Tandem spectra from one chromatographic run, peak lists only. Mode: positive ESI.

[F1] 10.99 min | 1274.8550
251.0872 : 7% / 325.1783 : 5% / 393.2714 : 4% / 605.3985 : 20% / 606.3981 : 19% / 607.4159 : 9% / 632.4442 : 4% / 687.4723 : 5% / 688.4738 : 68% / 689.4805 : 53% / 690.4796 : 13% / 691.4369 : 100% / 692.4519 : 91% / 693.4593 : 47% / 694.4744 : 12% / 695.4771 : 4% / 700.4711 : 6% / 786.5422 : 4%

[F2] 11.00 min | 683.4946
146.0594 : 15% / 205.0893 : 14% / 251.0946 : 18% / 260.1219 : 17% / 262.1433 : 18% / 306.1301 : 13% / 308.1506 : 28% / 309.1588 : 14% / 311.2626 : 16% / 335.2209 : 18% / 364.2084 : 14% / 514.3115 : 17% / 519.3641 : 48% / 520.3656 : 26% / 571.3693 : 21% / 576.3442 : 19% / 681.4139 : 13% / 683.4972 : 100%

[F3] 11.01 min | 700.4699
228.1372 : 6% / 246.1466 : 9% / 247.0640 : 5% / 256.1313 : 10% / 274.1438 : 11% / 284.1328 : 4% / 292.1541 : 8% / 302.1360 : 13% / 320.1483 : 18% / 321.1561 : 9% / 528.3297 : 16% / 584.3915 : 5% / 588.3553 : 9% / 589.3577 : 8% / 640.4543 : 16% / 641.4588 : 7% / 642.4579 : 5% / 700.4763 : 100%

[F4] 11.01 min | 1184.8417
600.4260 : 17% / 601.4260 : 6% / 602.4393 : 40% / 603.4445 : 17% / 604.4463 : 6% / 605.4033 : 100% / 606.4072 : 48% / 607.4122 : 11%

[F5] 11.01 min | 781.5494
254.1543 : 18% / 282.1479 : 13% / 300.1602 : 66% / 310.1422 : 14% / 318.1705 : 42% / 328.1554 : 34% / 346.1665 : 100% / 364.1765 : 27% / 420.2376 : 21% / 421.2457 : 13% / 554.3528 : 14% / 614.3660 : 31% / 666.4721 : 13% / 674.3911 : 14% / 726.4893 : 64% / 727.4995 : 17% / 779.5574 : 12% / 781.5473 : 25%

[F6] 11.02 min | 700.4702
228.1385 : 5% / 246.1508 : 5% / 256.1336 : 11% / 261.1082 : 5% / 265.1046 : 4% / 274.1447 : 14% / 284.1310 : 4% / 292.1559 : 5% / 302.1394 : 11% / 320.1505 : 32% / 321.1543 : 8% / 416.2062 : 6% / 528.3300 : 18% / 529.3342 : 8% / 588.3503 : 9% / 640.4562 : 25% / 641.4565 : 5% / 700.4771 : 100%

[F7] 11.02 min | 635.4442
137.0964 : 5% / 171.0622 : 7% / 186.1326 : 6% / 283.2667 : 4% / 392.2365 : 5% / 409.1957 : 5% / 410.1817 : 4% / 411.2047 : 9% / 478.3391 : 5% / 505.3233 : 4% / 521.3097 : 16% / 523.3243 : 11% / 524.3337 : 4% / 547.3379 : 4% / 632.4412 : 6% / 633.4662 : 97% / 633.5278 : 8% / 635.4485 : 100%

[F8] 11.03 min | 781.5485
184.0704 : 12% / 254.1547 : 22% / 272.1664 : 15% / 282.1494 : 23% / 300.1594 : 47% / 318.1697 : 31% / 328.1581 : 25% / 346.1647 : 100% / 347.1687 : 13% / 364.1739 : 27% / 420.2402 : 26% / 554.3483 : 13% / 614.3695 : 25% / 666.4741 : 24% / 674.3890 : 30% / 726.4931 : 68% / 779.5616 : 20% / 781.5449 : 15%

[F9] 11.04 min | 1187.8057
184.0790 : 4% / 207.0714 : 4% / 225.0763 : 5% / 281.1453 : 4% / 292.0085 : 5% / 545.3867 : 6% / 601.4200 : 5% / 602.4365 : 76% / 603.4445 : 28% / 604.4366 : 10% / 605.4049 : 100% / 606.4055 : 53% / 607.4134 : 25% / 608.4216 : 18% / 609.4943 : 4% / 657.4380 : 4% / 700.4861 : 6% / 759.5614 : 6%

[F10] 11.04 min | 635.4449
175.0896 : 3% / 311.2902 : 4% / 322.3176 : 3% / 393.1912 : 6% / 409.1805 : 7% / 411.2003 : 8% / 505.3116 : 5% / 506.3208 : 3% / 521.3072 : 15% / 522.3082 : 6% / 523.3209 : 14% / 524.3273 : 12% / 605.5786 : 3% / 632.4268 : 3% / 632.4658 : 5% / 633.1530 : 3% / 633.4410 : 68% / 635.4478 : 100%

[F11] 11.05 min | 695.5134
228.1385 : 27% / 246.1491 : 33% / 256.1341 : 61% / 274.1434 : 52% / 292.1545 : 31% / 302.1381 : 63% / 320.1500 : 100% / 321.1577 : 19% / 376.2145 : 21% / 394.2202 : 27% / 416.2075 : 23% / 506.3445 : 29% / 528.3311 : 54% / 588.3518 : 35% / 640.4517 : 96% / 692.4709 : 18% / 692.5123 : 22% / 693.4717 : 15%

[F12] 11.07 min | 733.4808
233.0841 : 3% / 279.0882 : 6% / 297.0953 : 3% / 320.1556 : 4% / 431.2423 : 3% / 449.2139 : 8% / 450.2161 : 4% / 506.3489 : 5% / 509.2454 : 3% / 561.3424 : 19% / 562.3406 : 6% / 621.3659 : 7% / 622.3751 : 4% / 673.4646 : 7% / 674.4684 : 6% / 730.5261 : 5% / 731.5538 : 3% / 733.4889 : 100%

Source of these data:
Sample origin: Tunicata
Mass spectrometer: Bruker Maxis qTOF
Preparation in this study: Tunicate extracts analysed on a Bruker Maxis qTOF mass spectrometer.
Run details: setting: South Africa marine collection; material: tunicate extract; method: Bruker Maxis qTOF
Data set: South African Tunicate Collection
Tags: Tunicates
